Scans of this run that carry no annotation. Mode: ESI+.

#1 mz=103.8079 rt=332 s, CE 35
58.065: 46.8
59.073: 6.6
60.080: 100.0

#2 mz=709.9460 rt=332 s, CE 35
87.044: 27.1
89.060: 100.0
95.872: 11.5
133.086: 64.1
151.921: 11.0
177.112: 23.2
187.884: 12.9
239.132: 11.7
493.183: 11.0
651.137: 11.7

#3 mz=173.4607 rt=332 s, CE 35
56.538: 14.0
56.789: 11.6
62.984: 12.6
78.733: 12.6
92.407: 13.0
94.919: 11.8
98.134: 11.6
98.187: 11.1
99.488: 12.5
105.194: 14.2
171.719: 12.0
173.463: 100.0

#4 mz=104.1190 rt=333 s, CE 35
58.065: 27.0
59.073: 5.7
60.080: 100.0

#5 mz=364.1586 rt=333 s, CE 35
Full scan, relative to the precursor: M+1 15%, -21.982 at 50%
93.960: 3.4
101.979: 3.7
131.841: 4.2
211.052: 4.1
221.803: 4.0
287.104: 3.9
322.840: 3.7
364.159: 100.0

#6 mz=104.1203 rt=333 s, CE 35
58.065: 45.8
59.073: 7.5
60.080: 100.0

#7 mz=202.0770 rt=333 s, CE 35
52.954: 2.9
62.935: 3.5
74.958: 3.0
161.969: 3.0
202.077: 100.0

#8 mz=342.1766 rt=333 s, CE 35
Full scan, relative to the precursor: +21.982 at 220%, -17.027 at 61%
70.065: 100.0
89.939: 8.7
139.049: 10.0
254.113: 30.3

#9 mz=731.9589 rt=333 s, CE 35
87.044: 17.2
89.060: 100.0
109.079: 15.5
133.086: 46.6
134.120: 13.7
154.102: 12.3
177.112: 27.8
189.824: 13.6
330.754: 15.0
334.862: 13.0
629.947: 12.9
670.929: 14.2
676.818: 15.0
707.891: 12.2

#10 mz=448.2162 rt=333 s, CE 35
73.975: 8.4
89.113: 9.5
90.909: 8.7
130.861: 10.0
134.125: 8.0
141.931: 9.3
158.945: 9.1
173.860: 7.8
245.149: 7.7
403.194: 10.4
448.216: 100.0

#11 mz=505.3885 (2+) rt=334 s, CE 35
133.085: 100.0
173.458: 28.5
177.111: 47.4
279.965: 18.0
289.100: 23.0
289.581: 18.8
299.819: 18.1
353.217: 23.0
362.221: 48.2
374.294: 19.7
388.232: 17.7
449.116: 17.6
581.231: 19.6
605.022: 17.9

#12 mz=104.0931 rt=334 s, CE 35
58.065: 19.2
60.080: 100.0

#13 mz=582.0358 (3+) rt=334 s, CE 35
145.533: 9.3
146.649: 10.4
153.251: 9.7
161.173: 12.4
173.462: 100.0
177.111: 14.0
218.553: 11.7
345.394: 13.1
717.336: 14.8

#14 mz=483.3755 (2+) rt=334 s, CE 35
99.518: 13.2
133.085: 49.0
135.003: 14.0
135.887: 16.4
137.385: 15.3
141.475: 13.9
153.385: 16.1
173.456: 100.0
173.465: 67.8
181.288: 16.3
192.104: 14.8
203.781: 22.9
329.275: 18.2
333.767: 20.5

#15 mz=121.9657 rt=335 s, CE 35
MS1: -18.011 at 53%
80.049: 62.6
93.057: 56.1
94.065: 100.0

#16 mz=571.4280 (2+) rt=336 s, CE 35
133.085: 84.3
134.089: 15.1
146.093: 13.2
167.932: 14.1
173.451: 21.6
173.462: 100.0
177.111: 55.6
184.771: 14.2
197.553: 13.6
221.138: 19.0
274.228: 14.3
406.563: 15.8
949.725: 20.7
1057.953: 18.0

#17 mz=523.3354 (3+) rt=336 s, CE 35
133.085: 100.0
147.340: 33.7
147.348: 44.7
147.357: 43.8
147.366: 38.7
173.456: 30.0
173.463: 50.5
177.111: 48.7
221.137: 45.9
336.728: 29.4
656.903: 31.9
1002.843: 30.6
1295.993: 36.3
1397.794: 31.7

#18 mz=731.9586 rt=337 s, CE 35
87.044: 28.1
89.060: 100.0
89.888: 16.0
119.037: 13.8
133.086: 55.3
306.688: 15.6
551.393: 16.8

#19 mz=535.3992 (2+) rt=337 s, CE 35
133.085: 44.3
173.456: 100.0
173.465: 63.4
221.138: 23.2
256.711: 17.8
309.339: 18.9
313.109: 19.4
401.912: 18.2
471.511: 19.4
471.792: 29.7
490.805: 19.3
714.517: 21.1
766.858: 21.3
825.790: 21.4

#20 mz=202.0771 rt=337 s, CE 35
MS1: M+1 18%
64.510: 3.3
68.661: 3.7
86.316: 3.6
110.209: 3.5
146.996: 3.8
147.339: 4.3
147.348: 5.3
147.357: 6.1
147.377: 5.8
150.708: 3.5
162.408: 3.4
169.774: 3.5
173.464: 4.8
202.077: 100.0

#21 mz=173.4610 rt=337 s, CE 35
53.959: 86.7
83.002: 92.8
131.111: 81.8
153.944: 100.0

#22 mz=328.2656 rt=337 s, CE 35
75.026: 40.3
78.939: 22.1
89.059: 32.8
93.036: 100.0
97.893: 24.2
98.984: 58.1
117.072: 31.9
118.939: 21.3
129.000: 21.2
298.714: 20.7

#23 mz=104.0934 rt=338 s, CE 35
58.065: 26.3
59.073: 4.8
60.080: 100.0

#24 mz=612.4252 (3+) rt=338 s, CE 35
173.453: 15.6
173.462: 100.0
178.388: 8.1
190.217: 8.9
199.363: 9.7
455.971: 11.2
595.476: 20.0
1481.333: 12.5

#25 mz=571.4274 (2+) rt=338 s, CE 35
130.107: 7.6
133.085: 23.5
173.459: 100.0
177.111: 14.6
192.740: 7.0
196.613: 7.0
221.137: 9.9
227.768: 8.7
259.399: 7.3
265.300: 7.3
282.432: 7.3
355.019: 8.1
380.270: 8.7
885.044: 8.5

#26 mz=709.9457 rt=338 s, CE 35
89.060: 100.0
106.123: 16.3
108.905: 17.4
112.976: 17.7
133.086: 58.7
141.996: 20.7
163.999: 19.6
177.113: 28.8
188.133: 18.6
272.793: 20.5
286.299: 19.3
314.696: 19.4

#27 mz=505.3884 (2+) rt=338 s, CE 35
133.085: 43.8
173.459: 100.0
177.111: 23.4
189.669: 8.8
216.009: 9.0
221.138: 16.1
256.347: 9.2
261.962: 8.6
264.077: 8.5
305.048: 8.1
362.222: 29.9
396.063: 8.6
547.035: 9.6
946.861: 9.1

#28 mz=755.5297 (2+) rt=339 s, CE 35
133.085: 100.0
147.331: 52.1
147.351: 93.0
147.361: 98.1
147.370: 94.0
147.379: 61.9
173.457: 72.8
197.160: 46.0
265.587: 46.5
316.811: 53.3
627.029: 60.2
837.458: 61.4
1367.106: 59.6
1500.458: 59.8

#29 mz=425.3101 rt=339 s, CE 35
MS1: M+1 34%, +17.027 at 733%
65.463: 51.3
85.121: 38.9
85.172: 38.6
145.964: 46.5
147.342: 49.6
147.351: 54.3
147.359: 100.0
147.370: 60.7
161.680: 50.5
168.515: 42.5
173.461: 89.4
244.847: 45.1

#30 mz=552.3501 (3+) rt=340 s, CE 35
173.458: 100.0
173.467: 12.7
177.111: 14.2
221.137: 7.8
234.065: 7.1
244.212: 6.4
309.454: 6.5
377.464: 7.3
399.441: 6.4
535.455: 20.8
609.432: 8.7
664.246: 7.0
960.471: 7.4
1006.430: 9.0

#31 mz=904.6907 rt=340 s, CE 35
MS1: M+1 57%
103.054: 44.5
131.152: 56.8
198.029: 72.4
249.802: 91.1
266.173: 74.9
313.884: 83.5
671.384: 100.0
888.661: 99.3

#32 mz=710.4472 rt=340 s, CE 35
89.060: 100.0
114.902: 28.1
132.034: 31.6
133.086: 58.6
338.085: 32.4
361.941: 27.8
445.213: 27.5

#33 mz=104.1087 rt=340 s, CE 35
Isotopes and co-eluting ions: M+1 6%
58.065: 15.6
59.073: 3.0
60.080: 51.9
104.106: 100.0

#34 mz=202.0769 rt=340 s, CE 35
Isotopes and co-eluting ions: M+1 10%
52.032: 2.8
104.008: 2.6
115.885: 2.5
136.100: 3.4
202.077: 100.0

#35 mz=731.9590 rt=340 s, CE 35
87.044: 33.1
89.060: 100.0
97.970: 20.2
126.917: 19.2
133.086: 63.5
177.112: 34.3
255.133: 19.2
361.331: 19.3
395.702: 19.4
470.433: 19.2
490.871: 22.3
527.059: 17.4
668.231: 21.7
723.773: 18.4

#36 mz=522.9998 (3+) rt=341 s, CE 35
133.085: 35.8
149.762: 10.8
171.829: 11.1
173.462: 100.0
177.111: 22.2
181.110: 10.8
262.079: 11.9
310.575: 15.1
397.331: 14.5
619.184: 13.7
627.571: 14.3
659.340: 15.7
1008.461: 14.2
1133.567: 15.9

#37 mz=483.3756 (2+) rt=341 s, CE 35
133.085: 100.0
147.346: 43.7
147.355: 48.9
147.366: 57.7
147.375: 44.0
173.461: 81.1
177.111: 60.1
283.174: 46.5
284.176: 34.6
360.823: 32.6
380.580: 35.0
424.299: 39.4
546.675: 34.5
685.948: 33.3

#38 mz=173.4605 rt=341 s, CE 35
51.940: 100.0
78.914: 89.5
115.068: 94.1
147.836: 86.7

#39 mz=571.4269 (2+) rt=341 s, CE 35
133.085: 90.7
173.459: 100.0
173.469: 19.3
177.112: 26.5
221.137: 21.9
237.705: 12.2
239.148: 15.2
428.761: 24.1
468.845: 12.1
563.417: 17.2
827.946: 13.1
956.856: 13.3
979.675: 12.6
1004.242: 13.8

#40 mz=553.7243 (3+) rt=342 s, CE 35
149.567: 9.4
173.453: 36.2
173.463: 100.0
175.023: 9.6
177.111: 9.2
198.854: 9.6
222.574: 11.3
223.063: 11.2
330.270: 10.8
335.155: 10.8
371.102: 11.9
567.799: 10.0
772.801: 11.8
871.545: 11.1

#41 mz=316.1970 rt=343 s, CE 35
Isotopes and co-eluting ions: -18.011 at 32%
70.065: 18.1
96.016: 16.7
100.075: 19.5
112.086: 33.9
115.086: 18.3
130.086: 24.4
161.194: 20.3
168.015: 15.6
172.107: 39.5
187.029: 21.0
192.061: 21.5
242.827: 16.0
274.897: 17.2
316.197: 100.0

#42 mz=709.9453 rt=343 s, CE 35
87.044: 36.1
89.060: 100.0
124.081: 20.3
133.086: 91.8
177.113: 47.8
183.845: 20.2
187.116: 17.9
193.173: 19.6
221.139: 34.1
383.141: 20.2
496.273: 19.2
529.967: 19.4
626.795: 18.6
664.459: 50.0

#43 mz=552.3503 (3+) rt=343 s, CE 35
138.746: 6.1
173.457: 100.0
173.467: 17.9
177.112: 9.8
182.907: 6.6
199.125: 7.9
218.148: 7.4
221.138: 11.0
226.629: 6.6
236.599: 8.0
523.576: 7.7
535.454: 16.3
729.008: 10.2
1236.914: 9.7

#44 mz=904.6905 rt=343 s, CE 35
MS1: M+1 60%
133.085: 87.5
175.910: 69.1
190.001: 74.9
206.121: 66.5
224.752: 75.1
228.939: 72.2
357.168: 75.4
410.961: 80.4
430.876: 100.0
505.157: 84.2
529.773: 82.7
545.061: 88.3
772.998: 81.0
784.755: 81.5

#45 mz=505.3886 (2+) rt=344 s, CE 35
133.085: 94.3
173.456: 100.0
173.466: 45.0
177.111: 48.4
199.124: 27.2
221.137: 25.8
250.978: 17.2
362.222: 33.8
448.501: 18.2
491.087: 20.5
627.227: 17.3
686.305: 16.9
804.274: 17.5
878.184: 21.8

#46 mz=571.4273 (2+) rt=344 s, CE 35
133.085: 77.1
134.088: 15.5
157.741: 10.6
173.453: 19.3
173.462: 100.0
175.817: 10.4
177.111: 15.2
208.140: 12.4
221.137: 15.2
259.181: 10.4
316.084: 10.8
335.999: 10.9
360.048: 11.6
449.560: 11.6

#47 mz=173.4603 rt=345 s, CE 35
50.000: 82.4
94.866: 88.1
108.138: 100.0
117.945: 84.4

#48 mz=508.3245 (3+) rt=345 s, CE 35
133.085: 38.0
173.458: 100.0
177.112: 12.7
237.831: 11.9
239.148: 12.7
271.006: 12.4
326.586: 11.5
491.429: 62.5
578.120: 15.0
642.848: 11.9
1086.446: 13.0
1173.541: 13.7
1237.362: 12.7
1326.861: 14.0

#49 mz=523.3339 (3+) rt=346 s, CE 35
133.085: 100.0
173.457: 47.8
173.464: 47.0
177.112: 51.2
199.125: 26.2
241.048: 28.6
390.936: 25.2
508.401: 26.1
695.889: 29.2
749.932: 30.3
1356.793: 27.5

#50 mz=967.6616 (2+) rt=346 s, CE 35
160.369: 34.5
173.462: 100.0
248.185: 34.4
300.274: 35.1
353.059: 34.3
400.648: 36.5
415.847: 35.0
518.389: 43.3
1094.372: 43.8
1167.799: 37.6
1264.880: 41.4
1357.792: 38.2
1754.379: 52.1
1920.479: 76.1

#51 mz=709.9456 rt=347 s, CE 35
87.044: 25.1
89.060: 100.0
133.086: 72.0
163.171: 10.3
177.113: 34.0
210.176: 10.5
221.139: 17.7
343.816: 14.1
343.840: 11.4
358.954: 11.1
385.445: 12.2
496.269: 23.4
608.394: 15.5
664.460: 32.2

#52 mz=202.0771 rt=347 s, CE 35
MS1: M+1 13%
62.060: 7.9
85.064: 3.7
102.091: 21.8
189.837: 3.3
202.077: 100.0

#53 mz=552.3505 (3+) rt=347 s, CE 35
173.455: 100.0
173.465: 90.7
177.111: 30.3
221.137: 38.9
229.651: 13.0
283.175: 14.1
354.888: 14.7
390.723: 13.0
495.023: 13.3
535.455: 25.2
545.997: 13.0
679.121: 12.8
833.279: 13.4
1232.822: 14.4

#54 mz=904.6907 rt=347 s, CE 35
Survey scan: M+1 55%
102.005: 45.7
105.868: 57.9
115.143: 57.1
134.166: 69.7
167.011: 72.9
172.057: 80.5
318.209: 100.0
322.039: 89.1
830.184: 97.8

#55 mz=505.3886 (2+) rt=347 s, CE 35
133.085: 59.3
161.252: 8.9
173.461: 100.0
175.679: 8.3
177.111: 38.6
194.993: 9.6
221.138: 31.6
233.208: 9.5
238.847: 10.1
292.456: 9.4
362.221: 19.3
507.441: 11.6
893.471: 12.3
895.724: 11.7

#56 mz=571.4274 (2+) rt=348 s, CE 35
133.085: 67.4
173.459: 100.0
173.468: 17.0
177.111: 30.9
221.138: 12.7
428.764: 13.8
437.274: 14.3
575.107: 12.1
619.067: 11.4
628.830: 11.5
675.461: 10.1
682.684: 10.4
905.679: 10.7
1059.468: 10.5

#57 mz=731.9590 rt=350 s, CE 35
87.044: 24.5
89.060: 100.0
108.092: 11.9
119.881: 12.6
121.915: 12.4
133.086: 74.4
151.811: 12.9
177.113: 30.9
221.139: 20.3
223.803: 13.3
261.053: 13.1
455.768: 14.4
488.073: 14.2
545.824: 14.4

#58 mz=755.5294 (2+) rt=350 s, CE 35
133.085: 30.6
173.457: 100.0
180.854: 9.8
221.137: 9.8
310.327: 10.1
476.510: 11.0
529.067: 9.7
551.559: 10.8
603.795: 9.4
628.854: 10.4
1106.012: 11.5
1319.709: 11.7
1357.046: 10.9
1377.116: 11.2

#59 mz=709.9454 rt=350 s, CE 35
87.044: 19.4
88.126: 9.3
89.060: 100.0
133.086: 66.2
166.043: 11.1
177.113: 20.4
380.725: 9.8
495.269: 15.3
496.268: 11.5
552.336: 12.2
608.394: 14.5
664.459: 20.3

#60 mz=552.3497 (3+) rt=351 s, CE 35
173.459: 100.0
177.112: 54.7
205.177: 18.4
215.167: 18.8
221.138: 39.1
225.261: 18.8
228.416: 19.3
258.872: 18.8
265.163: 19.1
335.551: 17.8
505.711: 17.8
522.372: 19.9
535.457: 61.5
1283.599: 20.8

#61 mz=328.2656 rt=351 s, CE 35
75.026: 56.5
89.059: 37.7
93.036: 100.0
98.984: 44.4
117.073: 37.6
124.167: 25.1
133.085: 31.3
138.935: 29.2
256.861: 25.0

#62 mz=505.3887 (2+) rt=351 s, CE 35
133.085: 100.0
173.456: 95.7
173.466: 43.0
177.112: 36.9
199.124: 16.2
221.138: 38.2
223.918: 15.4
232.167: 15.9
245.352: 19.7
362.221: 31.6
402.643: 17.0
459.278: 22.0
503.301: 18.4
591.358: 18.8

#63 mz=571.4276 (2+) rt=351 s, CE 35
133.085: 29.1
169.779: 7.6
171.322: 7.8
173.461: 100.0
177.111: 17.4
226.744: 7.4
348.764: 7.7
430.443: 9.4
523.973: 8.5
524.021: 8.9
529.909: 8.0
810.883: 9.5
815.291: 8.8
976.691: 8.8

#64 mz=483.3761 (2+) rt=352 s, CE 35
133.085: 100.0
173.115: 28.5
173.463: 51.1
177.111: 31.8
263.840: 27.7
273.382: 31.5
283.174: 41.2
284.243: 26.9
340.212: 34.4
434.779: 29.0
444.502: 27.1
769.882: 27.0
790.014: 31.7
951.995: 30.2

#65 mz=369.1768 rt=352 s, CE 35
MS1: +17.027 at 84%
134.927: 25.0
145.875: 26.2
190.034: 25.1
199.071: 100.0
224.005: 23.8
242.113: 29.0
270.107: 33.3
336.043: 24.5

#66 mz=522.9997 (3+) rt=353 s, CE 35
133.085: 100.0
147.354: 25.5
147.363: 33.5
147.373: 23.1
173.458: 38.7
173.465: 22.5
177.111: 58.6
199.125: 39.8
221.137: 27.7
399.359: 24.9
409.123: 21.8
415.646: 22.4
433.539: 22.2
508.339: 22.5

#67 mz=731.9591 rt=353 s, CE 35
87.044: 31.1
89.060: 100.0
102.886: 18.8
133.086: 85.5
177.112: 36.3
221.139: 19.8
319.951: 17.4
533.914: 15.6

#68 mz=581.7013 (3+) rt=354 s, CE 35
158.216: 13.8
173.461: 100.0
177.112: 31.7
199.125: 14.2
221.138: 18.3
282.278: 17.1
354.418: 15.5
359.612: 14.4
361.063: 14.2
399.409: 15.6
561.937: 14.1
782.680: 15.4
965.944: 18.2
1335.851: 15.5

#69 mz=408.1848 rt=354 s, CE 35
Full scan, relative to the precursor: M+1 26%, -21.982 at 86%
107.086: 6.2
159.828: 5.1
188.222: 6.0
195.122: 14.7
408.185: 100.0

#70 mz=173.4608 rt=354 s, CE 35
50.669: 10.2
58.444: 9.3
61.680: 12.2
65.066: 11.4
68.706: 10.0
69.690: 10.9
101.287: 10.2
115.859: 12.1
173.465: 100.0

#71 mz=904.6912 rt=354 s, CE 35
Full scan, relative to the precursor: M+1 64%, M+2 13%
102.034: 41.3
109.059: 42.9
133.085: 80.7
152.079: 60.2
164.952: 50.9
166.844: 62.5
194.140: 63.1
343.194: 81.0
712.657: 78.2
888.675: 100.0

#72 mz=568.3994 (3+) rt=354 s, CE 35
147.341: 39.2
147.349: 36.9
147.357: 34.3
147.367: 33.8
158.609: 28.1
173.462: 72.7
177.112: 55.5
199.124: 33.4
221.137: 34.1
551.449: 100.0
865.921: 35.7
1011.460: 32.9
1492.478: 36.0
1518.641: 34.4

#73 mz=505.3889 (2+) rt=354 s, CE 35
133.085: 77.8
173.456: 100.0
173.465: 54.4
177.111: 56.4
195.943: 16.3
221.137: 38.9
304.261: 17.1
362.221: 63.4
494.911: 15.9
591.217: 17.4
859.534: 18.8
900.121: 19.7
929.643: 17.2
949.085: 16.8

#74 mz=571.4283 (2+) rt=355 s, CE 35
117.090: 11.1
133.085: 69.7
142.599: 11.4
150.068: 10.4
173.457: 100.0
173.466: 15.6
177.111: 52.7
177.613: 19.2
178.185: 12.8
179.577: 10.9
221.138: 15.1
400.936: 11.6
572.995: 13.7
822.046: 12.3

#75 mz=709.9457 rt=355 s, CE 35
87.044: 26.6
89.060: 100.0
133.086: 51.6
177.113: 40.5
221.139: 13.3
297.168: 11.2
298.009: 11.6
496.271: 16.7
554.544: 15.1
620.509: 15.1
664.462: 24.7

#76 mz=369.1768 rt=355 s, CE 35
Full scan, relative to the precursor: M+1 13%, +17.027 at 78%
62.055: 15.9
98.124: 14.1
106.023: 17.1
148.869: 13.8
171.076: 18.3
199.071: 100.0
242.113: 34.7
258.884: 14.2
265.814: 14.2
270.107: 43.5
313.248: 15.6

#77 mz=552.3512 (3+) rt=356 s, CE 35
173.455: 100.0
173.465: 95.7
177.111: 70.5
182.944: 20.3
192.640: 20.3
221.138: 32.5
282.141: 25.0
289.717: 20.2
294.854: 20.2
326.758: 20.5
377.778: 21.6
535.455: 86.2
1142.179: 34.5
1322.017: 26.0

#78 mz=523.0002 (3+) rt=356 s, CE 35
133.085: 49.1
152.645: 8.7
173.453: 31.6
173.463: 100.0
177.111: 31.0
221.137: 23.8
244.054: 9.4
245.135: 10.4
386.551: 9.7
779.802: 11.6
881.630: 12.1
1242.802: 10.2
1500.038: 11.7
1548.191: 10.4

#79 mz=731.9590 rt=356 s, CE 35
83.928: 16.9
87.044: 28.0
89.060: 100.0
97.908: 13.3
100.064: 14.9
110.107: 15.3
133.086: 47.7
177.113: 21.7
200.141: 18.1
221.139: 16.0
251.167: 13.7
479.329: 15.1
677.915: 17.6
711.901: 14.8

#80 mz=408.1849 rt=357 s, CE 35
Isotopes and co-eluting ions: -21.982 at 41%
89.059: 5.4
112.867: 2.9
148.058: 3.4
148.094: 3.2
165.851: 2.8
193.932: 3.1
195.121: 9.0
264.095: 6.0
286.013: 3.0
294.165: 2.7
345.735: 2.8
359.083: 2.9
363.163: 3.8
408.184: 100.0

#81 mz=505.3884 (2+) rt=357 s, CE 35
133.085: 46.3
155.098: 7.8
168.926: 8.3
173.457: 100.0
173.467: 17.4
177.111: 26.7
217.876: 7.3
221.138: 10.3
265.961: 8.6
362.223: 21.7
362.721: 10.0
449.034: 10.7
591.355: 10.4
816.510: 10.3

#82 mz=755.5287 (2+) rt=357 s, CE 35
133.085: 23.8
153.408: 5.9
173.460: 100.0
173.805: 6.3
174.885: 7.2
177.111: 8.5
221.137: 6.8
268.707: 7.9
332.531: 8.4
426.683: 7.5
499.321: 7.6
588.431: 9.1
699.723: 7.1
901.613: 9.0

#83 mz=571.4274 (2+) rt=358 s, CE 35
117.091: 11.9
120.294: 11.8
133.085: 100.0
134.089: 23.9
165.041: 11.5
173.455: 28.0
173.464: 23.6
177.111: 53.4
221.138: 17.0
241.516: 15.2
328.238: 12.9
502.105: 14.8
623.647: 14.4
846.071: 15.9

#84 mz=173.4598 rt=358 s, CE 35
64.951: 87.5
85.965: 93.9
100.979: 97.9
164.124: 100.0

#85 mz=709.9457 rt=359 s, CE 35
87.044: 15.9
88.006: 10.8
89.060: 100.0
133.086: 70.4
177.113: 39.1
210.795: 10.8
221.139: 17.8
231.779: 10.4
552.335: 15.4
570.118: 11.4
602.253: 10.7
608.396: 13.4
634.807: 10.9
664.463: 26.7

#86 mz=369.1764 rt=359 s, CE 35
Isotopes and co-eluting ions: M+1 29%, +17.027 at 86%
72.081: 47.9
142.049: 61.7
171.076: 32.3
199.071: 100.0
270.108: 90.5
328.819: 31.4

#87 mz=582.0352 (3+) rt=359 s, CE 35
147.340: 65.6
147.348: 65.5
147.358: 94.1
147.365: 62.5
147.374: 61.9
173.458: 92.3
177.112: 65.8
221.138: 79.5
375.815: 58.3
506.055: 61.8
537.532: 100.0
551.332: 59.2
638.591: 54.0
1231.104: 57.6

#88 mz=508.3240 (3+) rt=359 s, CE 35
133.085: 100.0
173.463: 90.4
177.111: 50.9
179.363: 18.5
221.138: 22.5
243.151: 21.1
279.853: 15.8
280.589: 16.2
305.315: 16.2
373.090: 19.0
481.793: 20.9
491.430: 72.1
515.495: 17.8
1057.344: 18.7

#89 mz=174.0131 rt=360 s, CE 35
57.312: 79.7
57.516: 87.2
66.697: 94.4
71.040: 96.3
71.126: 81.2
78.462: 89.5
85.736: 94.1
98.365: 99.7
110.794: 100.0
114.755: 95.6
118.485: 97.0

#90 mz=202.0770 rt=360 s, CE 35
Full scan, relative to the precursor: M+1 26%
70.065: 6.0
100.075: 10.9
102.091: 5.4
128.070: 11.1
143.899: 3.2
146.029: 3.8
151.829: 3.2
156.101: 7.4
175.958: 3.6
202.077: 100.0

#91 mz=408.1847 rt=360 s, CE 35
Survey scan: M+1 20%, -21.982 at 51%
80.899: 2.5
89.059: 3.4
118.997: 1.9
195.122: 4.4
209.000: 2.2
242.968: 2.1
264.095: 4.2
275.188: 2.5
294.008: 2.2
363.163: 5.4
390.176: 3.5
408.185: 100.0

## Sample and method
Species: Homo sapiens
MS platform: Obitrap ID-X Tribrid
Study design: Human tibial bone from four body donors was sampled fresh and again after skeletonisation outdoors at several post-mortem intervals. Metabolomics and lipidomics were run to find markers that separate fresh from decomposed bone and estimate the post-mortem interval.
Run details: method: HILIC, positive ESI, metabolomics; material: tibial bone; clinical group: deceased body donor; time: 2-10 days (fresh, pre-placement); decomposition stage: Fresh
Title: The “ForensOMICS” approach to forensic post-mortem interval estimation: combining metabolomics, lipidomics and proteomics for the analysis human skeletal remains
